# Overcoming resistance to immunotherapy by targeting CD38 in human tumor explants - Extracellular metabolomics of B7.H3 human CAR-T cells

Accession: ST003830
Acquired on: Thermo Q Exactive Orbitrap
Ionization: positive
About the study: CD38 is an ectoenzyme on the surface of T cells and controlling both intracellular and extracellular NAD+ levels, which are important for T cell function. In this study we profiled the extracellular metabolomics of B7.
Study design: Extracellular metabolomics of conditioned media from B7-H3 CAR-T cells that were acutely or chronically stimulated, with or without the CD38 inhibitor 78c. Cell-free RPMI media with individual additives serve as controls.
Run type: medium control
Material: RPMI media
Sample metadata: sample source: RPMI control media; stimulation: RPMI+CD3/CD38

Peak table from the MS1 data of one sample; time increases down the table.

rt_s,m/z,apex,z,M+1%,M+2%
617,234.077,1.4e6,-,-,-
617,249.145,1.3e6,-,-,-
617,269.048,8.3e5,-,-,-
617,192.068,7.9e5,-,-,-
617,339.121,6.8e5,-,-,-
617,292.027,6.1e5,-,-,-
617,190.119,4.5e5,-,-,-
617,912.799,3.7e5,-,-,-
617,415.198,3.6e5,-,-,-
619,248.124,1.4e6,-,-,-
619,175.083,1.3e6,-,-,-
619,167.068,1.1e6,-,-,-
619,244.048,6.2e5,-,-,-
619,166.127,6.0e5,-,-,-
619,320.035,5.7e5,-,-,-
619,407.189,4.2e5,-,-,-
619,343.161,3.6e5,-,-,-
619,912.867,3.6e5,-,-,-
620,166.064,2.0e6,-,-,-
620,332.109,7.1e5,-,-,-
620,166.014,6.4e5,-,-,-
620,247.129,5.9e5,-,-,-
620,348.022,4.7e5,-,-,-
620,125.038,4.5e5,-,-,-
620,141.051,4.0e5,-,-,-
621,300.645,1.5e6,-,-,-
621,164.067,1.2e6,-,-,-
621,302.098,8.3e5,-,-,-
621,109.101,4.8e5,-,-,-
621,166.015,4.8e5,-,-,-
622,123.040,2.7e6,-,-,-
622,172.133,2.4e6,-,-,-
622,262.038,1.6e6,1,9,-
622,76.076,1.5e6,-,-,-
622,88.076,1.4e6,-,-,-
622,190.108,1.3e6,-,-,-
622,149.023,9.0e5,-,-,-
622,305.146,8.7e5,-,-,-
622,89.071,7.1e5,-,-,-
622,152.047,6.9e5,-,-,-
622,316.125,5.7e5,-,-,-
622,245.113,4.3e5,-,-,-
623,130.159,2.3e6,1,10,-
623,206.114,4.1e5,-,-,-
624,298.053,2.9e6,1,8,8
624,320.109,7.1e5,-,-,-
624,146.980,4.6e5,-,-,-
624,271.115,3.7e5,-,-,-
625,342.140,1.7e6,1,14,-
625,291.119,1.0e6,-,-,-
625,144.982,9.6e5,-,-,-
625,194.118,6.3e5,-,-,-
625,188.067,4.5e5,-,-,-
625,307.161,4.0e5,-,-,-
625,174.998,3.7e5,-,-,-
627,303.082,9.6e5,-,-,-
627,255.009,5.8e5,-,-,-
627,284.197,3.5e5,-,-,-
628,191.067,1.4e6,-,-,-
628,258.061,6.2e5,-,-,-
628,254.087,5.8e5,-,-,-
628,170.056,5.5e5,-,-,-
628,235.057,4.8e5,-,-,-
629,317.146,1.6e6,1,13,-
629,210.061,1.1e6,-,-,-
629,192.050,8.1e5,-,-,-
629,236.077,6.3e5,-,-,-
630,338.119,9.8e5,-,-,-
630,428.177,7.0e5,-,-,-
630,289.151,6.5e5,-,-,-
630,303.130,3.7e5,-,-,-
631,215.114,2.0e6,-,-,-
631,74.024,7.6e5,-,-,-
632,235.093,3.1e6,1,9,-
632,241.132,4.9e5,-,-,-
632,212.056,4.3e5,-,-,-
632,172.108,3.9e5,-,-,-
632,228.062,3.6e5,-,-,-
633,278.987,2.7e6,-,-,-
633,155.082,1.5e6,-,-,-
633,284.995,1.1e6,-,-,-
633,282.145,4.1e5,-,-,-
633,127.050,3.7e5,-,-,-
635,120.011,1.7e6,-,-,-
635,195.026,9.7e5,-,-,-
635,481.055,9.2e5,-,-,-
635,164.128,9.0e5,-,-,-
635,285.021,9.0e5,-,-,-
635,232.140,8.6e5,-,-,-
635,525.021,5.0e5,-,-,-
635,242.284,4.9e5,-,-,-
636,151.984,2.3e6,-,-,-
636,101.071,1.2e6,-,-,-
636,74.024,9.5e5,-,-,-
636,304.027,8.6e5,-,-,-
636,271.027,3.9e5,-,-,-
636,371.058,3.7e5,-,-,-
637,259.092,3.3e6,-,-,-
637,133.061,3.3e6,-,-,-
637,292.103,3.1e6,-,-,-
